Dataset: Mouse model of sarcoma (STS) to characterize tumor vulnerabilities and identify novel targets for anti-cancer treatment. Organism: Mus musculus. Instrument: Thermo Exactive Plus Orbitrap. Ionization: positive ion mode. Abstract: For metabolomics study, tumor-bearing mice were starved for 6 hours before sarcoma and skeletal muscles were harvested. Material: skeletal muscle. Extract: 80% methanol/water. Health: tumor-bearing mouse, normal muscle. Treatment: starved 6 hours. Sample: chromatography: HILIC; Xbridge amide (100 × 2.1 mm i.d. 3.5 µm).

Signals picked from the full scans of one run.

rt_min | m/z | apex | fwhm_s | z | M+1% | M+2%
1.82 | 188.126 | 2.2e5 | 8 | - | - | -
1.82 | 186.128 | 2.0e5 | 7 | - | - | -
1.82 | 352.264 | 2.0e5 | 11 | 1 | 38 | -
1.82 | 420.311 | 1.7e5 | 12 | - | - | -
1.82 | 258.207 | 1.6e5 | 8 | - | - | -
1.82 | 198.128 | 1.5e5 | 7 | - | - | -
1.82 | 224.020 | 1.3e5 | 9 | - | - | -
1.82 | 221.163 | 1.3e5 | 9 | - | - | -
1.82 | 359.212 | 1.2e5 | 8 | - | - | -
1.82 | 204.138 | 1.2e5 | 6 | - | - | -
1.82 | 304.182 | 1.2e5 | 6 | - | - | -
1.82 | 172.170 | 1.2e5 | 8 | - | - | -
1.82 | 376.321 | 1.1e5 | 8 | - | - | -
1.82 | 403.285 | 1.1e5 | 11 | - | - | -
1.82 | 177.128 | 1.1e5 | 12 | - | - | -
1.82 | 368.316 | 1.0e5 | 8 | - | - | -
1.82 | 175.125 | 9.9e4 | 11 | - | - | -
1.82 | 474.249 | 9.9e4 | 13 | - | - | -
1.82 | 399.228 | 9.0e4 | 13 | - | - | -
1.82 | 201.112 | 8.9e4 | 13 | - | - | -
1.82 | 216.175 | 8.9e4 | 14 | - | - | -
1.82 | 110.060 | 8.7e4 | 6 | - | - | -
1.82 | 226.194 | 8.5e4 | 6 | - | - | -
1.82 | 377.223 | 8.5e4 | 7 | - | - | -
1.82 | 480.338 | 8.3e4 | 11 | - | - | -
1.82 | 371.102 | 7.1e4 | 24 | - | - | -
1.82 | 370.332 | 6.7e4 | 6 | - | - | -
1.82 | 290.075 | 6.2e4 | 7 | - | - | -
1.82 | 161.133 | 5.0e4 | 9 | - | - | -
1.82 | 149.133 | 4.8e4 | 9 | - | - | -
1.83 | 178.112 | 3.8e5 | 6 | - | - | -
1.83 | 272.259 | 3.8e5 | 8 | - | - | -
1.83 | 458.348 | 2.9e5 | 8 | 1 | 30 | -
1.83 | 455.172 | 2.8e5 | 8 | 1 | 28 | -
1.83 | 228.232 | 2.7e5 | 9 | - | - | -
1.83 | 637.305 | 1.6e5 | 9 | - | - | -
1.83 | 175.148 | 1.3e5 | 6 | - | - | -
1.83 | 339.232 | 1.1e5 | 11 | - | - | -
1.83 | 354.243 | 1.0e5 | 9 | - | - | -
1.83 | 319.181 | 9.8e4 | 7 | - | - | -
1.83 | 387.310 | 9.0e4 | 8 | - | - | -
1.83 | 239.031 | 8.8e4 | 9 | - | - | -
1.83 | 270.243 | 7.4e4 | 6 | - | - | -
1.83 | 192.139 | 5.7e4 | 9 | - | - | -
1.83 | 334.311 | 5.3e4 | 5 | - | - | -
1.85 | 215.096 | 4.1e5 | 8 | - | - | -
1.85 | 355.217 | 4.0e5 | 8 | 1 | 27 | -
1.85 | 158.097 | 3.4e5 | 7 | - | - | -
1.85 | 502.374 | 3.0e5 | 8 | 1 | 31 | -
1.85 | 242.212 | 2.7e5 | 6 | - | - | -
1.85 | 546.401 | 2.7e5 | 8 | - | - | -
1.85 | 220.145 | 2.5e5 | 5 | - | - | -
1.85 | 217.101 | 2.4e5 | 5 | - | - | -
1.85 | 590.427 | 2.2e5 | 7 | 1 | 28 | -
1.85 | 363.280 | 2.1e5 | 8 | - | - | -
1.85 | 109.101 | 2.0e5 | 13 | - | - | -
1.85 | 395.338 | 2.0e5 | 5 | - | - | -
1.85 | 300.701 | 1.9e5 | 8 | - | - | -
1.85 | 86.006 | 1.9e5 | 9 | - | - | -
1.85 | 446.316 | 1.8e5 | 7 | - | - | -
1.85 | 414.321 | 1.8e5 | 11 | - | - | -
1.85 | 324.290 | 1.8e5 | 12 | - | - | -
1.85 | 298.275 | 1.8e5 | 12 | - | - | -
1.85 | 263.237 | 1.7e5 | 24 | - | - | -
1.85 | 133.080 | 1.7e5 | 6 | - | - | -
1.85 | 342.300 | 1.7e5 | 11 | - | - | -
1.85 | 95.086 | 1.6e5 | 13 | - | - | -
1.85 | 211.123 | 1.6e5 | 10 | - | - | -
1.85 | 634.453 | 1.5e5 | 6 | - | - | -
1.85 | 294.280 | 1.5e5 | 11 | - | - | -
1.85 | 193.159 | 1.5e5 | 6 | - | - | -
1.85 | 254.212 | 1.2e5 | 9 | - | - | -
1.85 | 238.121 | 1.2e5 | 5 | - | - | -
1.85 | 200.165 | 1.2e5 | 8 | - | - | -
1.85 | 286.181 | 1.2e5 | 8 | - | - | -
1.85 | 211.170 | 1.1e5 | 8 | - | - | -
1.85 | 119.086 | 9.6e4 | 15 | - | - | -
1.85 | 254.248 | 9.3e4 | 12 | - | - | -
1.85 | 373.266 | 8.2e4 | 10 | - | - | -
1.85 | 678.479 | 7.7e4 | 10 | - | - | -
1.85 | 83.085 | 7.2e4 | 12 | - | - | -
1.85 | 242.175 | 6.2e4 | 8 | - | - | -
1.85 | 81.070 | 6.0e4 | 20 | - | - | -
1.85 | 184.170 | 5.4e4 | 7 | - | - | -
1.87 | 89.071 | 3.7e5 | 10 | - | - | -
1.87 | 193.131 | 3.6e5 | 10 | - | - | -
1.87 | 172.147 | 3.1e5 | 7 | - | - | -
1.87 | 283.181 | 2.7e5 | 6 | - | - | -
1.87 | 214.180 | 2.3e5 | 7 | - | - | -
1.87 | 282.073 | 2.0e5 | 7 | - | - | -
1.87 | 426.301 | 2.0e5 | 9 | - | - | -
1.87 | 379.284 | 2.0e5 | 12 | - | - | -
1.87 | 324.084 | 1.4e5 | 8 | - | - | -
1.87 | 204.106 | 1.4e5 | 6 | - | - | -
1.87 | 216.196 | 1.4e5 | 7 | - | - | -
1.87 | 358.980 | 1.3e5 | 15 | - | - | -
1.87 | 623.349 | 1.1e5 | 5 | - | - | -
1.87 | 341.290 | 1.1e5 | 7 | - | - | -
1.87 | 238.100 | 9.3e4 | 7 | - | - | -
1.87 | 359.249 | 9.1e4 | 8 | - | - | -
1.87 | 235.142 | 8.6e4 | 11 | - | - | -
1.87 | 300.305 | 7.6e4 | 18 | - | - | -
1.87 | 163.133 | 5.9e4 | 11 | - | - | -
1.87 | 181.159 | 5.8e4 | 5 | - | - | -
1.87 | 257.107 | 5.3e4 | 21 | - | - | -
1.87 | 494.267 | 4.9e4 | 13 | - | - | -
1.89 | 361.274 | 4.7e5 | 7 | - | - | -
1.89 | 370.295 | 4.0e5 | 7 | - | - | -
1.89 | 599.391 | 3.7e5 | 7 | 1 | 36 | -
1.89 | 368.280 | 3.0e5 | 5 | - | - | -
1.89 | 526.315 | 2.7e5 | 6 | - | - | -
1.89 | 119.064 | 2.7e5 | 19 | - | - | -
1.89 | 434.781 | 2.6e5 | 6 | 2 | 36 | -
1.89 | 621.303 | 2.5e5 | 5 | - | - | -
1.89 | 396.311 | 2.2e5 | 8 | - | - | -
1.89 | 330.949 | 1.7e5 | 8 | - | - | -
1.89 | 533.326 | 1.7e5 | 5 | - | - | -
1.89 | 198.185 | 1.7e5 | 7 | - | - | -
1.89 | 355.284 | 1.5e5 | 17 | - | - | -
1.89 | 266.172 | 1.1e5 | 5 | - | - | -
1.89 | 187.144 | 1.1e5 | 7 | - | - | -
1.89 | 208.170 | 9.9e4 | 8 | - | - | -
1.89 | 360.978 | 8.0e4 | 14 | - | - | -
1.89 | 520.338 | 6.0e4 | 6 | - | - | -
1.89 | 193.123 | 5.1e4 | 8 | - | - | -
1.91 | 364.191 | 3.1e5 | 8 | 1 | 27 | -
1.91 | 344.280 | 1.8e5 | 6 | - | - | -
1.91 | 180.175 | 1.3e5 | 6 | - | - | -
1.91 | 323.107 | 1.2e5 | 8 | - | - | -
1.91 | 342.264 | 1.1e5 | 6 | - | - | -
1.91 | 337.123 | 9.4e4 | 8 | - | - | -
1.91 | 565.316 | 9.1e4 | 6 | - | - | -
1.91 | 224.038 | 9.0e4 | 18 | - | - | -
1.91 | 332.947 | 9.0e4 | 17 | - | - | -
1.91 | 251.186 | 8.4e4 | 7 | - | - | -
1.91 | 289.249 | 8.0e4 | 5 | - | - | -
1.91 | 229.143 | 6.9e4 | 28 | - | - | -
1.91 | 155.107 | 4.5e4 | 11 | - | - | -
1.93 | 165.051 | 5.0e5 | 10 | 1 | 10 | 15
1.93 | 212.165 | 2.2e5 | 7 | - | - | -
1.93 | 316.249 | 2.2e5 | 7 | - | - | -
1.93 | 180.102 | 1.5e5 | 17 | - | - | -
1.93 | 222.113 | 1.4e5 | 22 | - | - | -
1.93 | 274.274 | 1.4e5 | 6 | - | - | -
1.93 | 175.119 | 1.2e5 | 10 | - | - | -
1.93 | 198.149 | 1.2e5 | 8 | - | - | -
1.93 | 314.233 | 1.1e5 | 6 | - | - | -
1.93 | 230.175 | 1.1e5 | 7 | - | - | -
1.93 | 152.048 | 1.0e5 | 29 | - | - | -
1.93 | 302.918 | 9.9e4 | 7 | - | - | -
1.93 | 267.181 | 9.2e4 | 18 | - | - | -
1.93 | 82.014 | 8.4e4 | 6 | - | - | -
1.93 | 122.060 | 5.6e4 | 17 | - | - | -
1.93 | 337.143 | 4.9e4 | 13 | - | - | -
1.93 | 183.102 | 4.9e4 | 9 | - | - | -
1.93 | 100.112 | 4.8e4 | 34 | - | - | -
1.93 | 188.074 | 4.4e4 | 5 | - | - | -
1.93 | 178.123 | 4.2e4 | 16 | - | - | -
1.93 | 136.076 | 3.6e4 | 18 | - | - | -
1.95 | 194.082 | 4.8e5 | 9 | 1 | 11 | -
1.95 | 158.013 | 2.9e5 | 11 | - | - | -
1.95 | 124.087 | 2.1e5 | 40 | - | - | -
1.95 | 520.369 | 2.0e5 | 17 | - | - | -
1.95 | 115.958 | 1.9e5 | 19 | - | - | -
1.95 | 161.075 | 1.6e5 | 16 | - | - | -
1.95 | 382.311 | 1.5e5 | 16 | - | - | -
1.95 | 388.255 | 1.3e5 | 21 | - | - | -
1.95 | 165.114 | 1.1e5 | 18 | - | - | -
1.95 | 137.046 | 9.3e4 | 21 | - | - | -
1.95 | 222.059 | 9.3e4 | 7 | - | - | -
1.95 | 432.279 | 8.7e4 | 9 | - | - | -
1.95 | 82.537 | 8.3e4 | 18 | - | - | -
1.95 | 328.234 | 7.4e4 | 6 | - | - | -
1.95 | 101.009 | 7.3e4 | 7 | - | - | -
1.95 | 97.991 | 6.8e4 | 7 | - | - | -
1.95 | 476.307 | 6.5e4 | 7 | - | - | -
1.95 | 314.218 | 6.3e4 | 18 | - | - | -
1.95 | 122.081 | 6.3e4 | 17 | - | - | -
1.95 | 76.039 | 5.9e4 | 6 | - | - | -
1.95 | 82.998 | 5.4e4 | 7 | - | - | -
1.95 | 327.009 | 5.4e4 | 35 | - | - | -
1.95 | 172.097 | 5.3e4 | 17 | - | - | -
1.95 | 127.098 | 5.2e4 | 16 | - | - | -
1.95 | 380.352 | 5.2e4 | 15 | - | - | -
1.95 | 133.076 | 5.0e4 | 16 | - | - | -
1.95 | 74.931 | 4.9e4 | 19 | - | - | -
1.95 | 132.984 | 4.6e4 | 6 | - | - | -
1.95 | 358.244 | 4.5e4 | 5 | - | - | -
1.95 | 151.033 | 4.4e4 | 18 | - | - | -
1.95 | 84.081 | 4.0e4 | 19 | - | - | -
1.97 | 116.986 | 1.7e5 | 10 | - | - | -
1.97 | 198.053 | 1.4e5 | 18 | - | - | -
1.97 | 288.218 | 9.5e4 | 11 | - | - | -
1.97 | 151.123 | 8.3e4 | 18 | - | - | -
1.97 | 125.071 | 6.8e4 | 30 | - | - | -
1.97 | 226.084 | 5.9e4 | 13 | - | - | -
1.97 | 207.062 | 5.7e4 | 15 | - | - | -
1.97 | 130.087 | 5.6e4 | 19 | - | - | -
1.97 | 188.023 | 5.4e4 | 13 | - | - | -
1.97 | 104.071 | 5.0e4 | 23 | - | - | -
1.97 | 154.035 | 4.7e4 | 5 | - | - | -
1.97 | 130.159 | 4.5e4 | 18 | - | - | -
1.97 | 112.051 | 4.3e4 | 16 | - | - | -
1.99 | 136.062 | 4.5e5 | 35 | - | - | -
1.99 | 345.348 | 1.4e5 | 13 | - | - | -
1.99 | 236.092 | 7.0e4 | 17 | - | - | -
1.99 | 72.081 | 6.9e4 | 34 | - | - | -
1.99 | 166.087 | 5.8e4 | 18 | - | - | -
1.99 | 84.045 | 5.7e4 | 30 | - | - | -
1.99 | 211.039 | 4.4e4 | 5 | - | - | -
1.99 | 118.082 | 3.2e4 | 5 | - | - | -
2.04 | 322.273 | 2.7e5 | 23 | - | - | -
2.04 | 131.086 | 2.8e4 | 7 | - | - | -
2.06 | 256.264 | 5.4e5 | 13 | 1 | 19 | -
2.06 | 398.306 | 4.7e5 | 13 | 1 | 28 | -
2.06 | 270.280 | 3.0e5 | 12 | 1 | 15 | -
2.06 | 334.274 | 1.9e5 | 13 | 1 | 26 | -
2.06 | 132.077 | 1.3e5 | 45 | - | - | -
2.06 | 521.372 | 8.6e4 | 17 | - | - | -
2.06 | 265.253 | 7.1e4 | 13 | - | - | -
2.06 | 211.997 | 5.8e4 | 15 | - | - | -
2.06 | 424.343 | 5.6e4 | 16 | - | - | -
2.06 | 264.673 | 4.4e4 | 22 | - | - | -
2.06 | 158.154 | 3.8e4 | 11 | - | - | -
2.06 | 75.071 | 3.7e4 | 10 | - | - | -
2.06 | 193.159 | 3.6e4 | 13 | - | - | -
2.06 | 347.278 | 3.4e4 | 7 | - | - | -
2.06 | 294.222 | 3.1e4 | 12 | - | - | -
2.08 | 181.026 | 5.2e5 | 21 | - | - | -
2.08 | 441.788 | 4.8e5 | 18 | 2 | 46 | -
2.08 | 544.369 | 2.9e5 | 13 | 1 | 42 | -
2.08 | 357.300 | 2.3e5 | 12 | - | - | -
2.08 | 159.113 | 1.9e5 | 22 | - | - | -
2.08 | 296.295 | 1.6e5 | 12 | 1 | 19 | -
2.08 | 314.306 | 1.6e5 | 12 | 1 | 26 | -
2.08 | 331.285 | 1.3e5 | 11 | - | - | -
2.08 | 354.337 | 1.0e5 | 10 | - | - | -
2.08 | 528.338 | 9.1e4 | 16 | 1 | 41 | -
2.08 | 716.374 | 7.6e4 | 15 | - | - | -
2.08 | 498.804 | 6.8e4 | 10 | 2 | 55 | -
2.08 | 96.044 | 6.5e4 | 22 | - | - | -
2.08 | 107.049 | 6.0e4 | 23 | - | - | -
2.08 | 407.316 | 5.9e4 | 12 | - | - | -
2.08 | 74.060 | 5.5e4 | 37 | - | - | -
2.08 | 189.040 | 5.5e4 | 10 | - | - | -
2.08 | 208.046 | 4.9e4 | 10 | - | - | -
2.08 | 245.132 | 4.8e4 | 16 | - | - | -
2.08 | 283.264 | 4.5e4 | 8 | - | - | -
2.08 | 209.154 | 4.4e4 | 16 | - | - | -
2.08 | 99.092 | 4.3e4 | 34 | - | - | -
2.08 | 403.311 | 4.1e4 | 22 | - | - | -
2.08 | 191.143 | 3.9e4 | 9 | - | - | -
2.08 | 173.133 | 3.6e4 | 6 | - | - | -
2.08 | 205.086 | 3.3e4 | 24 | - | - | -
2.08 | 788.615 | 2.9e4 | 10 | - | - | -
2.10 | 201.124 | 4.7e4 | 27 | - | - | -
2.10 | 114.055 | 3.7e4 | 29 | - | - | -
2.10 | 134.064 | 3.5e4 | 33 | - | - | -
2.10 | 431.385 | 3.4e4 | 6 | - | - | -
2.12 | 106.065 | 1.1e5 | 21 | - | - | -
2.12 | 131.118 | 9.3e4 | 19 | - | - | -
2.12 | 224.077 | 8.6e4 | 10 | - | - | -
2.12 | 253.165 | 8.4e4 | 18 | - | - | -
2.12 | 86.060 | 4.1e4 | 35 | - | - | -
2.12 | 334.310 | 4.1e4 | 13 | - | - | -
2.12 | 170.118 | 3.5e4 | 15 | - | - | -
2.14 | 117.102 | 3.5e5 | 19 | - | - | -
2.14 | 146.118 | 1.5e5 | 36 | - | - | -
2.14 | 240.072 | 1.1e5 | 15 | - | - | -
2.14 | 72.045 | 9.2e4 | 12 | - | - | -
2.14 | 133.086 | 7.9e4 | 16 | - | - | -
2.14 | 116.071 | 7.7e4 | 36 | - | - | -
2.14 | 164.074 | 5.5e4 | 16 | - | - | -
2.14 | 132.984 | 5.1e4 | 6 | - | - | -
2.14 | 90.055 | 4.7e4 | 28 | - | - | -
2.14 | 302.124 | 4.1e4 | 21 | - | - | -
2.14 | 256.103 | 3.9e4 | 7 | - | - | -
2.14 | 154.044 | 3.6e4 | 17 | - | - | -
2.14 | 177.112 | 3.6e4 | 16 | - | - | -
2.14 | 209.138 | 3.1e4 | 9 | - | - | -
2.14 | 115.095 | 2.9e4 | 28 | - | - | -
2.14 | 124.043 | 2.7e4 | 11 | - | - | -
2.16 | 243.183 | 5.0e5 | 22 | 2 | 33 | -
2.16 | 283.175 | 4.9e5 | 15 | 1 | 13 | -
2.16 | 344.228 | 3.6e5 | 15 | - | - | -
2.16 | 227.176 | 3.0e5 | 16 | 1 | 12 | -
2.16 | 176.038 | 2.4e5 | 33 | - | - | -
2.16 | 256.176 | 2.3e5 | 16 | 1 | 11 | -
2.16 | 485.359 | 2.1e5 | 22 | 1 | 30 | -
2.16 | 145.097 | 1.3e5 | 16 | - | - | -
2.16 | 375.311 | 1.3e5 | 21 | - | - | -
2.16 | 190.053 | 1.3e5 | 22 | - | - | -
2.16 | 371.327 | 1.1e5 | 15 | - | - | -
2.16 | 215.139 | 8.9e4 | 22 | - | - | -
2.16 | 327.202 | 7.2e4 | 21 | - | - | -
2.16 | 89.060 | 6.4e4 | 21 | - | - | -
2.16 | 677.458 | 5.8e4 | 15 | 1 | 35 | -
2.16 | 305.157 | 5.3e4 | 12 | - | - | -
2.16 | 245.186 | 5.0e4 | 36 | - | - | -
2.16 | 269.096 | 4.7e4 | 24 | - | - | -
2.16 | 123.050 | 4.4e4 | 10 | - | - | -
2.16 | 242.100 | 4.3e4 | 18 | - | - | -
2.16 | 509.229 | 4.3e4 | 7 | - | - | -
2.16 | 341.317 | 4.1e4 | 13 | - | - | -
2.16 | 144.066 | 3.6e4 | 29 | - | - | -
2.16 | 142.087 | 3.2e4 | 19 | - | - | -
2.16 | 133.968 | 3.2e4 | 13 | - | - | -
2.16 | 453.344 | 2.8e4 | 9 | - | - | -
2.16 | 156.102 | 2.7e4 | 11 | - | - | -
2.16 | 113.107 | 2.6e4 | 9 | - | - | -
2.16 | 111.055 | 2.3e4 | 9 | - | - | -
2.16 | 242.087 | 2.2e4 | 7 | - | - | -
2.18 | 433.285 | 1.6e5 | 13 | - | - | -
2.18 | 202.108 | 9.4e4 | 21 | - | - | -
2.18 | 279.170 | 4.9e4 | 24 | - | - | -
2.18 | 360.290 | 4.5e4 | 11 | - | - | -
2.18 | 184.097 | 3.7e4 | 24 | - | - | -
2.22 | 234.134 | 4.7e4 | 26 | - | - | -
2.22 | 367.333 | 2.2e4 | 5 | - | - | -
2.24 | 373.379 | 3.1e5 | 13 | 1 | 25 | -
2.24 | 121.040 | 1.4e5 | 22 | - | - | -
2.24 | 82.079 | 8.5e4 | 15 | - | - | -
2.24 | 689.656 | 5.4e4 | 8 | - | - | -
2.24 | 434.288 | 4.7e4 | 11 | - | - | -
2.24 | 82.330 | 2.2e4 | 6 | - | - | -
2.26 | 655.635 | 3.1e5 | 10 | 1 | 45 | 10
2.26 | 539.385 | 8.6e4 | 12 | - | - | -
2.26 | 560.400 | 6.0e4 | 17 | - | - | -
2.26 | 470.432 | 5.9e4 | 10 | - | - | -
2.26 | 311.295 | 5.5e4 | 13 | - | - | -
2.26 | 407.400 | 5.4e4 | 11 | - | - | -
2.26 | 376.313 | 4.3e4 | 13 | - | - | -
2.26 | 151.006 | 4.2e4 | 13 | - | - | -
2.26 | 408.294 | 3.9e4 | 10 | - | - | -
2.26 | 653.620 | 3.6e4 | 7 | - | - | -
2.26 | 450.369 | 3.5e4 | 8 | - | - | -
2.26 | 284.308 | 3.3e4 | 9 | - | - | -
2.26 | 384.324 | 3.1e4 | 7 | - | - | -
2.28 | 369.348 | 2.3e5 | 13 | 1 | 24 | -
2.28 | 139.050 | 1.0e5 | 25 | - | - | -
2.28 | 611.609 | 8.2e4 | 7 | - | - | -
2.28 | 426.337 | 5.0e4 | 11 | - | - | -
2.28 | 324.327 | 3.5e4 | 11 | - | - | -
2.28 | 317.305 | 2.8e4 | 5 | - | - | -
2.28 | 112.087 | 2.3e4 | 13 | - | - | -
2.30 | 366.277 | 5.4e4 | 15 | - | - | -
2.30 | 637.624 | 3.5e4 | 6 | - | - | -
2.30 | 268.999 | 2.2e4 | 5 | - | - | -
2.32 | 86.097 | 3.4e5 | 16 | - | - | -
2.32 | 155.154 | 2.9e5 | 26 | 1 | 9 | -
2.32 | 104.107 | 2.0e5 | 12 | - | - | -
2.32 | 135.003 | 8.7e4 | 6 | - | - | -
2.32 | 183.186 | 6.6e4 | 13 | - | - | -
2.32 | 273.168 | 4.2e4 | 23 | - | - | -
2.32 | 169.134 | 3.1e4 | 24 | - | - | -
2.32 | 449.324 | 2.6e4 | 11 | - | - | -
2.34 | 298.311 | 3.8e5 | 10 | 1 | 18 | -
2.34 | 80.948 | 2.3e5 | 11 | - | - | -
2.34 | 263.685 | 2.2e5 | 5 | - | - | -
2.34 | 256.851 | 2.0e5 | 6 | 3 | 46 | -
2.34 | 74.071 | 1.8e5 | 26 | - | - | -
2.34 | 351.244 | 1.5e5 | 9 | 3 | 58 | -
2.34 | 221.163 | 1.3e5 | 27 | - | - | -
2.34 | 263.935 | 1.3e5 | 5 | - | - | -
2.34 | 369.300 | 9.8e4 | 10 | - | - | -
2.34 | 82.945 | 9.2e4 | 13 | - | - | -
2.34 | 351.735 | 7.4e4 | 10 | - | - | -
2.34 | 342.337 | 5.7e4 | 10 | - | - | -
2.34 | 693.489 | 5.2e4 | 11 | 1 | 52 | -
2.34 | 209.105 | 5.2e4 | 16 | - | - | -
2.34 | 343.321 | 4.3e4 | 7 | - | - | -
2.34 | 358.303 | 3.8e4 | 22 | - | - | -
2.34 | 425.136 | 3.5e4 | 13 | - | - | -
2.34 | 332.294 | 3.3e4 | 11 | - | - | -
2.34 | 223.064 | 3.1e4 | 7 | - | - | -
2.34 | 197.165 | 2.9e4 | 11 | - | - | -
2.34 | 809.491 | 2.5e4 | 9 | - | - | -
2.34 | 156.042 | 2.3e4 | 15 | - | - | -
2.34 | 283.149 | 2.3e4 | 21 | - | - | -
2.34 | 475.390 | 2.2e4 | 5 | - | - | -
2.36 | 362.306 | 4.7e5 | 10 | 1 | 25 | -
2.36 | 403.342 | 4.6e5 | 7 | 1 | 25 | -
2.36 | 292.443 | 4.6e5 | 5 | - | - | -
2.36 | 389.254 | 4.3e5 | 9 | 3 | 61 | -
2.36 | 198.043 | 3.4e5 | 29 | - | - | -
2.36 | 496.379 | 2.9e5 | 11 | 1 | 32 | -
2.36 | 359.316 | 1.7e5 | 9 | - | - | -
2.36 | 628.195 | 1.6e5 | 10 | 1 | 57 | 42
2.36 | 433.379 | 1.1e5 | 10 | 1 | 27 | -
2.36 | 249.191 | 1.0e5 | 5 | - | - | -
2.36 | 351.233 | 1.0e5 | 11 | - | - | -
2.36 | 385.331 | 9.8e4 | 6 | - | - | -
2.36 | 132.102 | 9.7e4 | 43 | - | - | -
2.36 | 272.688 | 9.6e4 | 7 | 2 | 40 | -
2.36 | 399.358 | 8.6e4 | 15 | - | - | -
2.36 | 520.369 | 8.2e4 | 10 | - | - | -
2.36 | 318.222 | 8.1e4 | 10 | - | - | -
2.36 | 451.390 | 8.0e4 | 10 | - | - | -
2.36 | 376.342 | 7.8e4 | 7 | - | - | -
2.36 | 341.305 | 7.2e4 | 9 | - | - | -
